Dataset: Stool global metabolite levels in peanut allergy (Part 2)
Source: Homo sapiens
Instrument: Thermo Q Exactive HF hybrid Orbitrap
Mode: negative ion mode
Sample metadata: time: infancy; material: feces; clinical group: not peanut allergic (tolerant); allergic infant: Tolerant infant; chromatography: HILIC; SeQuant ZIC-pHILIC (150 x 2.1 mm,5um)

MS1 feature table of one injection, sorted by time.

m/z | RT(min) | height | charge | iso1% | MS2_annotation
171.138 | 3.04 | 1.5e7 | 1 | 7 |
187.134 | 3.04 | 1.6e6 | 1 | 8 |
243.196 | 3.04 | 8.1e5 | 1 | 16 |
319.191 | 3.04 | 7.9e5 | 1 | 22 |
254.125 | 3.04 | 5.8e5 | 2 | 31 |
225.606 | 3.04 | 4.0e5 | - | - |
353.245 | 3.04 | 3.7e5 | - | - |
240.173 | 3.04 | 3.7e5 | - | - |
430.199 | 3.04 | 3.6e5 | - | - |
215.165 | 3.07 | 5.3e6 | 1 | 7 | C12H23O3-
227.120 | 3.07 | 5.1e6 | 2 | 20 |
255.133 | 3.07 | 3.7e6 | 2 | 19 |
531.300 | 3.07 | 1.7e6 | 1 | 23 |
297.127 | 3.07 | 6.6e5 | - | - |
262.186 | 3.07 | 5.0e5 | 2 | 33 |
259.191 | 3.10 | 1.2e6 | 1 | 11 |
429.195 | 3.12 | 1.5e6 | - | - |
335.186 | 3.12 | 1.0e6 | 1 | 15 |
225.104 | 3.14 | 1.5e6 | - | - |
157.123 | 3.14 | 7.0e5 | - | - |
261.178 | 3.14 | 6.9e5 | 2 | 35 |
568.303 | 3.14 | 4.3e5 | - | - |
248.129 | 3.14 | 4.2e5 | 1 | 20 |
243.115 | 3.17 | 2.3e6 | 2 | 24 |
213.104 | 3.20 | 2.4e6 | 2 | 20 |
245.067 | 3.23 | 3.1e7 | 2 | 23 |
187.088 | 3.23 | 1.5e7 | 2 | 18 |
143.107 | 3.23 | 2.5e6 | 1 | 5 |
246.065 | 3.23 | 1.9e6 | 2 | 22 |
270.120 | 3.23 | 4.2e5 | 2 | 37 |
188.086 | 3.23 | 3.7e5 | - | - |
389.270 | 3.25 | 6.4e6 | 1 | 16 |
254.072 | 3.25 | 5.7e6 | 1 | 2 |
233.102 | 3.25 | 4.6e6 | 2 | 18 |
375.185 | 3.25 | 4.2e6 | 1 | 12 |
283.648 | 3.25 | 3.0e6 | 2 | 27 |
329.233 | 3.25 | 1.6e6 | 1 | 19 |
248.170 | 3.25 | 1.1e6 | 2 | 24 |
263.130 | 3.25 | 9.9e5 | 2 | 23 |
212.142 | 3.25 | 5.6e5 | - | - |
235.121 | 3.25 | 4.4e5 | - | - |
186.595 | 3.28 | 1.1e6 | - | - |
252.572 | 3.28 | 6.1e5 | - | - |
287.612 | 3.28 | 4.2e5 | 2 | 28 |
169.602 | 3.31 | 6.1e6 | 2 | 12 |
403.249 | 3.31 | 1.3e6 | 1 | 21 |
186.080 | 3.31 | 8.6e5 | 2 | 24 |
232.094 | 3.31 | 6.2e5 | - | - |
449.327 | 3.31 | 5.1e5 | 1 | 32 |
208.098 | 3.31 | 5.1e5 | - | - |
264.138 | 3.31 | 3.6e5 | 2 | 37 |
218.129 | 3.35 | 6.5e6 | 2 | 18 |
340.213 | 3.35 | 2.4e6 | 1 | 15 | C18H30NO5-
243.124 | 3.35 | 2.1e6 | 1 | 10 |
266.656 | 3.35 | 1.3e6 | 2 | 25 |
212.096 | 3.35 | 1.0e6 | 2 | 17 |
288.619 | 3.35 | 8.5e5 | 2 | 36 |
239.096 | 3.35 | 5.8e5 | - | - |
422.196 | 3.35 | 4.5e5 | 2 | 48 |
260.170 | 3.35 | 4.2e5 | - | - |
373.169 | 3.35 | 3.9e5 | - | - |
547.295 | 3.35 | 3.7e5 | - | - |
246.075 | 3.38 | 2.1e7 | 2 | 20 |
391.285 | 3.38 | 5.9e6 | 1 | 22 |
224.062 | 3.38 | 4.8e6 | - | - |
443.174 | 3.38 | 1.9e6 | 1 | 19 |
178.581 | 3.38 | 1.5e6 | 2 | 21 |
437.201 | 3.38 | 1.3e6 | 2 | 53 |
247.162 | 3.38 | 1.2e6 | 2 | 24 |
445.190 | 3.38 | 1.1e6 | 1 | 25 |
437.266 | 3.38 | 1.0e6 | 1 | 24 |
247.073 | 3.38 | 1.0e6 | - | - |
239.632 | 3.38 | 9.0e5 | 2 | 26 |
277.156 | 3.38 | 7.9e5 | - | - |
765.442 | 3.38 | 7.0e5 | 1 | 41 |
224.564 | 3.38 | 5.6e5 | - | - |
200.092 | 3.38 | 4.4e5 | - | - |
379.213 | 3.38 | 4.2e5 | 1 | 31 |
200.129 | 3.38 | 4.0e5 | - | - |
231.051 | 3.41 | 4.1e7 | 2 | 19 |
294.148 | 3.41 | 2.4e7 | 2 | 30 |
253.064 | 3.41 | 2.4e7 | 2 | 16 |
293.140 | 3.41 | 1.9e7 | 2 | 27 |
295.156 | 3.41 | 9.2e6 | 2 | 28 |
587.288 | 3.41 | 4.2e6 | 1 | 32 |
232.049 | 3.41 | 2.7e6 | 2 | 15 |
795.453 | 3.41 | 1.7e6 | 1 | 47 |
591.319 | 3.41 | 1.4e6 | 1 | 37 |
195.077 | 3.41 | 1.4e6 | - | - |
254.062 | 3.41 | 1.3e6 | 2 | 28 |
234.174 | 3.41 | 1.2e6 | - | - |
234.046 | 3.41 | 1.0e6 | - | - |
585.272 | 3.41 | 8.4e5 | 1 | 38 |
358.169 | 3.41 | 8.0e5 | - | - |
423.250 | 3.41 | 7.4e5 | 1 | 45 |
514.285 | 3.41 | 6.0e5 | - | - |
220.094 | 3.41 | 5.3e5 | - | - |
227.107 | 3.41 | 4.9e5 | - | - |
129.091 | 3.41 | 4.7e5 | - | - |
262.123 | 3.41 | 4.3e5 | - | - |
435.311 | 3.41 | 3.8e5 | - | - |
234.110 | 3.45 | 1.4e8 | 2 | 27 |
162.594 | 3.45 | 6.9e6 | 2 | 17 |
469.226 | 3.45 | 6.0e6 | 1 | 24 |
199.076 | 3.45 | 4.7e6 | 1 | 10 |
199.070 | 3.45 | 3.9e6 | 2 | 21 |
589.303 | 3.45 | 3.5e6 | 1 | 39 |
243.171 | 3.45 | 2.4e6 | - | - |
292.132 | 3.45 | 2.4e6 | 2 | 34 |
399.148 | 3.45 | 1.2e6 | - | - |
213.086 | 3.45 | 7.8e5 | - | - |
206.100 | 3.45 | 6.8e5 | - | - |
259.647 | 3.45 | 6.0e5 | - | - |
446.275 | 3.45 | 5.6e5 | - | - |
451.343 | 3.45 | 5.4e5 | - | - |
241.181 | 3.45 | 5.2e5 | - | - |
238.157 | 3.45 | 3.8e5 | - | - |
389.182 | 3.48 | 6.1e6 | 1 | 15 |
211.121 | 3.48 | 5.0e6 | 2 | 19 |
199.145 | 3.48 | 4.5e6 | - | - |
326.197 | 3.48 | 3.0e6 | 1 | 22 |
107.049 | 3.48 | 1.9e6 | - | - |
247.083 | 3.48 | 1.5e6 | 2 | 16 |
234.176 | 3.48 | 1.1e6 | - | - |
465.322 | 3.48 | 9.1e5 | - | - |
220.098 | 3.48 | 8.8e5 | - | - |
263.140 | 3.48 | 5.6e5 | - | - |
214.609 | 3.48 | 4.9e5 | - | - |
533.242 | 3.48 | 4.7e5 | - | - |
222.110 | 3.48 | 4.4e5 | - | - |
271.128 | 3.48 | 3.8e5 | - | - |
235.117 | 3.51 | 7.1e8 | 2 | 28 |
405.265 | 3.51 | 1.1e8 | 1 | 19 |
471.242 | 3.51 | 4.7e7 | 1 | 19 |
236.115 | 3.51 | 2.6e7 | 2 | 19 |
542.230 | 3.51 | 3.0e6 | 2 | 67 |
204.091 | 3.51 | 2.1e6 | 2 | 21 |
182.045 | 3.51 | 1.6e6 | - | - |
221.101 | 3.51 | 1.5e6 | 2 | 23 |
461.203 | 3.51 | 1.3e6 | - | - |
214.093 | 3.51 | 1.1e6 | - | - |
303.217 | 3.51 | 1.1e6 | - | - |
409.190 | 3.51 | 1.1e6 | - | - |
345.228 | 3.51 | 7.2e5 | - | - |
234.155 | 3.51 | 7.0e5 | - | - |
481.317 | 3.51 | 6.1e5 | - | - |
186.113 | 3.51 | 6.1e5 | - | - |
96.958 | 3.51 | 6.0e5 | - | - |
255.070 | 3.51 | 6.0e5 | - | - |
233.147 | 3.51 | 5.7e5 | - | - |
256.168 | 3.51 | 5.3e5 | - | - |
171.102 | 3.51 | 5.3e5 | - | - |
314.208 | 3.51 | 5.1e5 | - | - |
219.131 | 3.51 | 4.7e5 | - | - |
232.139 | 3.51 | 4.5e5 | - | - |
318.140 | 3.51 | 3.9e5 | - | - |
850.999 | 3.51 | 3.9e5 | 3 | 143 |
309.135 | 3.51 | 3.7e5 | - | - |
407.280 | 3.54 | 1.5e8 | 1 | 19 |
551.235 | 3.54 | 1.5e8 | 1 | 19 |
161.586 | 3.54 | 2.3e7 | 2 | 14 |
190.097 | 3.54 | 1.2e7 | 2 | 16 |
129.055 | 3.54 | 1.0e7 | - | - |
355.224 | 3.54 | 7.7e6 | 1 | 21 |
254.072 | 3.54 | 7.0e6 | 2 | 25 |
235.183 | 3.54 | 5.5e6 | 2 | 18 |
161.045 | 3.54 | 5.2e6 | - | - |
324.181 | 3.54 | 5.1e6 | 1 | 14 |
221.083 | 3.54 | 4.9e6 | 2 | 15 |
341.109 | 3.54 | 4.8e6 | 1 | 14 |
148.579 | 3.54 | 3.6e6 | - | - |
623.255 | 3.54 | 2.7e6 | 1 | 15 |
229.156 | 3.54 | 2.1e6 | - | - |
197.105 | 3.54 | 2.1e6 | - | - |
381.203 | 3.54 | 1.8e6 | - | - |
221.066 | 3.54 | 1.6e6 | - | - |
220.139 | 3.54 | 1.6e6 | - | - |
179.056 | 3.54 | 1.4e6 | - | - |
343.212 | 3.54 | 1.4e6 | 1 | 30 |
317.150 | 3.54 | 1.4e6 | - | - |
298.166 | 3.54 | 1.4e6 | - | - |
210.113 | 3.54 | 1.2e6 | - | - |
205.103 | 3.54 | 1.2e6 | - | - |
241.099 | 3.54 | 1.1e6 | 2 | 18 |
302.145 | 3.54 | 1.1e6 | - | - |
166.562 | 3.54 | 1.0e6 | - | - |
225.617 | 3.54 | 9.6e5 | - | - |
623.757 | 3.54 | 9.4e5 | 2 | 43 |
195.086 | 3.54 | 9.3e5 | 2 | 16 |
301.138 | 3.54 | 8.4e5 | - | - |
551.472 | 3.54 | 8.3e5 | - | - |
356.207 | 3.54 | 8.2e5 | - | - |
242.089 | 3.54 | 7.9e5 | - | - |
246.154 | 3.54 | 7.7e5 | - | - |
421.260 | 3.54 | 7.3e5 | 1 | 26 |
272.136 | 3.54 | 7.0e5 | - | - |
215.092 | 3.54 | 6.9e5 | - | - |
269.176 | 3.54 | 6.9e5 | 2 | 40 |
364.188 | 3.54 | 6.7e5 | - | - |
315.135 | 3.54 | 6.6e5 | - | - |
300.130 | 3.54 | 6.5e5 | - | - |
199.088 | 3.54 | 6.5e5 | - | - |
959.520 | 3.54 | 6.3e5 | 1 | 71 |
551.003 | 3.54 | 5.9e5 | - | - |
212.111 | 3.54 | 5.8e5 | - | - |
255.661 | 3.54 | 5.8e5 | - | - |
303.154 | 3.54 | 5.7e5 | - | - |
198.126 | 3.54 | 5.5e5 | - | - |
330.203 | 3.54 | 5.4e5 | - | - |
273.171 | 3.54 | 5.1e5 | - | - |
453.286 | 3.54 | 5.0e5 | - | - |
216.110 | 3.54 | 4.5e5 | - | - |
437.327 | 3.54 | 4.4e5 | - | - |
241.144 | 3.54 | 4.0e5 | - | - |
240.075 | 3.54 | 4.0e5 | - | - |
491.286 | 3.54 | 3.9e5 | - | - |
209.118 | 3.54 | 3.7e5 | - | - |
227.129 | 3.57 | 3.6e8 | 1 | 13 |
115.075 | 3.57 | 6.2e7 | 1 | 2 |
185.129 | 3.57 | 2.7e7 | 1 | 6 |
232.059 | 3.57 | 1.1e7 | 2 | 17 |
242.107 | 3.57 | 9.4e6 | 2 | 20 |
141.571 | 3.57 | 7.1e6 | - | - |
243.115 | 3.57 | 6.0e6 | 2 | 21 |
163.584 | 3.57 | 4.7e6 | 2 | 11 |
177.600 | 3.57 | 2.9e6 | - | - |
275.113 | 3.57 | 2.6e6 | - | - |
284.150 | 3.57 | 2.1e6 | 1 | 9 |
196.094 | 3.57 | 2.1e6 | 2 | 29 |
299.123 | 3.57 | 1.8e6 | - | - |
113.006 | 3.57 | 1.5e6 | - | - |
328.176 | 3.57 | 1.4e6 | - | - |
149.060 | 3.57 | 1.3e6 | - | - |
206.082 | 3.57 | 1.2e6 | - | - |
183.138 | 3.57 | 1.2e6 | - | - |
423.275 | 3.57 | 1.2e6 | 1 | 28 |
142.072 | 3.57 | 1.0e6 | - | - |
704.281 | 3.57 | 1.0e6 | - | - |
202.128 | 3.57 | 8.4e5 | - | - |
407.131 | 3.57 | 8.0e5 | - | - |
143.034 | 3.57 | 7.9e5 | - | - |
455.265 | 3.57 | 6.8e5 | - | - |
233.057 | 3.57 | 6.6e5 | - | - |
208.065 | 3.57 | 6.6e5 | - | - |
177.108 | 3.57 | 6.0e5 | - | - |
268.167 | 3.57 | 5.9e5 | - | - |
300.193 | 3.57 | 5.4e5 | - | - |
334.133 | 3.57 | 5.3e5 | - | - |
485.221 | 3.57 | 5.3e5 | - | - |
197.118 | 3.57 | 5.3e5 | - | - |
393.195 | 3.57 | 4.8e5 | - | - |
255.160 | 3.57 | 4.8e5 | - | - |
183.425 | 3.57 | 4.8e5 | - | - |
181.590 | 3.57 | 4.7e5 | - | - |
101.023 | 3.57 | 4.2e5 | - | - |
448.238 | 3.57 | 3.9e5 | - | - |
251.112 | 3.57 | 3.9e5 | - | - |
112.985 | 3.61 | 3.4e8 | 1 | 1 |
68.995 | 3.61 | 9.5e6 | - | - |
174.985 | 3.61 | 9.4e6 | - | - |
633.325 | 3.61 | 5.9e6 | 1 | 31 | C30H45N6O9-
227.067 | 3.61 | 3.3e6 | - | - |
226.978 | 3.61 | 2.9e6 | - | - |
227.189 | 3.61 | 1.3e6 | - | - |
194.078 | 3.61 | 4.2e5 | - | - |
225.113 | 3.61 | 4.1e5 | - | - |
779.371 | 3.61 | 3.9e5 | - | - |
170.082 | 3.64 | 6.1e5 | - | - |
532.278 | 3.67 | 7.9e6 | 1 | 24 | C26H38N5O7-
713.287 | 3.67 | 4.4e6 | 1 | 34 |
113.006 | 3.67 | 3.0e6 | - | - |
228.073 | 3.67 | 1.6e6 | - | - |
222.091 | 3.67 | 5.5e5 | - | - |
520.230 | 3.67 | 5.2e5 | - | - |
169.770 | 3.67 | 4.3e5 | - | - |
113.270 | 3.67 | 3.6e5 | - | - |
112.963 | 3.71 | 3.9e6 | - | - |
146.024 | 3.71 | 7.7e5 | - | - |
552.267 | 3.71 | 7.0e5 | 2 | 66 |
144.045 | 3.71 | 6.7e5 | - | - |
172.097 | 3.74 | 5.7e5 | - | - |
131.070 | 3.77 | 1.4e7 | 1 | 3 |
266.151 | 3.77 | 6.3e5 | 1 | 16 |
165.055 | 3.80 | 8.8e6 | 1 | 6 |
121.029 | 3.86 | 1.6e6 | 1 | 5 |
150.001 | 3.89 | 2.1e6 | 1 | 4 |
171.113 | 3.92 | 5.1e6 | 1 | 5 |
161.045 | 3.92 | 7.6e5 | - | - |
253.051 | 3.92 | 5.8e5 | 1 | 17 |
165.978 | 3.97 | 2.6e6 | 1 | 5 |
227.068 | 3.97 | 5.5e5 | - | - |
91.021 | 4.00 | 3.0e6 | - | - |
101.078 | 4.03 | 5.3e5 | - | - |
115.039 | 4.16 | 7.1e5 | - | - |
113.035 | 4.19 | 3.9e5 | - | - |
227.068 | 4.27 | 4.3e5 | - | - |
135.044 | 4.30 | 1.2e7 | 1 | 5 |
194.049 | 4.30 | 1.9e6 | - | - |
101.079 | 4.30 | 1.1e6 | 1 | 7 |
101.042 | 4.32 | 1.2e6 | 1 | 7 |
101.060 | 4.35 | 1.0e8 | - | - |
91.054 | 4.35 | 8.5e6 | 1 | 4 |
261.062 | 4.35 | 1.2e6 | - | - |
106.040 | 4.35 | 3.6e5 | - | - |
101.041 | 4.38 | 1.3e6 | 1 | 6 |
101.079 | 4.41 | 8.2e5 | 1 | 10 |
102.063 | 4.49 | 5.8e6 | - | - |
185.093 | 4.52 | 6.3e5 | 1 | 7 |
101.041 | 4.55 | 1.3e6 | - | - |
190.054 | 4.57 | 2.5e6 | - | - |
101.042 | 4.57 | 9.1e5 | - | - |
149.027 | 4.60 | 5.3e6 | 1 | 3 |
188.035 | 4.62 | 7.9e5 | - | - |
241.083 | 4.65 | 4.1e5 | 1 | 11 |
121.029 | 4.65 | 3.9e5 | - | - |
158.082 | 4.70 | 7.6e5 | - | - |
117.055 | 4.72 | 9.4e6 | 1 | 2 |
233.104 | 4.75 | 1.2e7 | 1 | 9 |
224.104 | 4.83 | 3.9e6 | - | - | C10H14N3O3-
125.035 | 4.83 | 1.6e6 | - | - |
201.124 | 4.87 | 6.7e5 | - | - |
202.108 | 4.87 | 4.6e5 | 1 | 13 |
229.081 | 4.92 | 1.3e6 | - | - |
87.059 | 4.92 | 1.3e6 | - | - |
87.029 | 4.92 | 5.9e5 | - | - |
87.059 | 4.99 | 2.1e6 | - | - |
87.030 | 4.99 | 1.6e6 | - | - |
87.029 | 5.01 | 2.7e6 | - | - |
119.016 | 5.04 | 8.8e6 | - | - |
87.059 | 5.09 | 4.1e6 | 1 | 5 |
112.985 | 5.14 | 3.6e5 | - | - |
138.055 | 5.16 | 4.0e5 | - | - |
87.059 | 5.19 | 3.8e6 | 1 | 5 |
386.172 | 5.19 | 3.8e5 | - | - |
87.029 | 5.24 | 4.5e6 | 1 | 5 |
192.582 | 5.24 | 7.7e5 | - | - |
87.237 | 5.24 | 3.6e5 | - | - |
253.130 | 5.29 | 1.1e6 | 1 | 11 | C11H17N4O3-
487.237 | 5.29 | 6.7e5 | 1 | 23 |
231.135 | 5.29 | 5.4e5 | - | - |
87.044 | 5.31 | 3.4e8 | 1 | 5 |
87.059 | 5.34 | 2.4e6 | 1 | 12 |
192.582 | 5.34 | 5.5e5 | 2 | 34 |
87.030 | 5.36 | 2.3e6 | 1 | 10 |
87.030 | 5.36 | 1.9e6 | 1 | 12 |
180.033 | 5.39 | 4.3e6 | - | - |
552.268 | 5.39 | 7.7e5 | 1 | 29 |
87.059 | 5.41 | 3.5e6 | - | - |
503.162 | 5.41 | 3.8e5 | 1 | 33 |
210.088 | 5.47 | 2.7e6 | 1 | 6 |
87.059 | 5.47 | 2.5e6 | - | - |
87.030 | 5.53 | 1.2e6 | - | - |
144.066 | 5.53 | 8.2e5 | - | - |
122.024 | 5.55 | 9.6e6 | 1 | 3 |
552.770 | 5.55 | 4.7e5 | 1 | 18 |
356.140 | 5.62 | 6.1e5 | 1 | 14 |
204.066 | 5.65 | 1.7e7 | 1 | 10 |
166.017 | 5.70 | 1.6e6 | 1 | 5 |
195.052 | 5.73 | 7.3e5 | - | - |
161.045 | 5.73 | 7.3e5 | - | - |
181.995 | 5.73 | 5.8e5 | - | - |
147.066 | 5.76 | 1.5e6 | 1 | 4 |
225.148 | 5.81 | 6.3e5 | 1 | 11 |
375.141 | 5.81 | 5.3e5 | 1 | 13 |
225.088 | 5.84 | 8.0e7 | 1 | 11 |
111.019 | 5.84 | 9.6e6 | 1 | 2 |
165.055 | 5.84 | 6.6e5 | 1 | 8 |
251.088 | 5.84 | 5.7e5 | 1 | 9 |
239.550 | 5.84 | 3.8e5 | - | - |
247.070 | 5.84 | 3.6e5 | - | - |
188.092 | 5.87 | 2.5e7 | 1 | 7 |
239.049 | 5.87 | 2.6e6 | - | - |
225.027 | 5.87 | 7.1e5 | - | - |
414.188 | 5.87 | 6.7e5 | 1 | 22 |
254.070 | 5.89 | 1.6e6 | - | - |
222.077 | 5.89 | 7.6e5 | 1 | 9 |
225.150 | 5.89 | 5.8e5 | - | - |
112.985 | 5.89 | 4.6e5 | - | - |
103.039 | 5.94 | 4.0e6 | - | - |
165.041 | 5.96 | 7.6e6 | 1 | 4 |
181.098 | 5.96 | 7.6e5 | - | - |
451.184 | 6.03 | 2.9e6 | 1 | 15 |
87.008 | 6.05 | 8.7e5 | - | - |
240.056 | 6.05 | 7.1e5 | 1 | 6 |
156.066 | 6.05 | 6.5e5 | 1 | 7 |
225.150 | 6.05 | 6.4e5 | - | - |
217.119 | 6.05 | 6.1e5 | 1 | 13 |
288.084 | 6.05 | 4.2e5 | - | - |
74.032 | 6.12 | 1.1e6 | - | - |
211.072 | 6.18 | 6.0e6 | 1 | 6 |
158.082 | 6.18 | 4.3e6 | - | - |
185.068 | 6.18 | 8.6e5 | 1 | 2 |
179.038 | 6.18 | 8.3e5 | - | - |
444.199 | 6.21 | 8.7e5 | 1 | 19 |
73.017 | 6.26 | 7.4e5 | - | - |
73.017 | 6.29 | 1.6e6 | - | - |
73.040 | 6.34 | 1.9e6 | 1 | 4 |
281.099 | 6.37 | 4.6e5 | - | - |
218.103 | 6.39 | 2.1e7 | 1 | 7 |
73.040 | 6.39 | 2.2e6 | 1 | 4 |
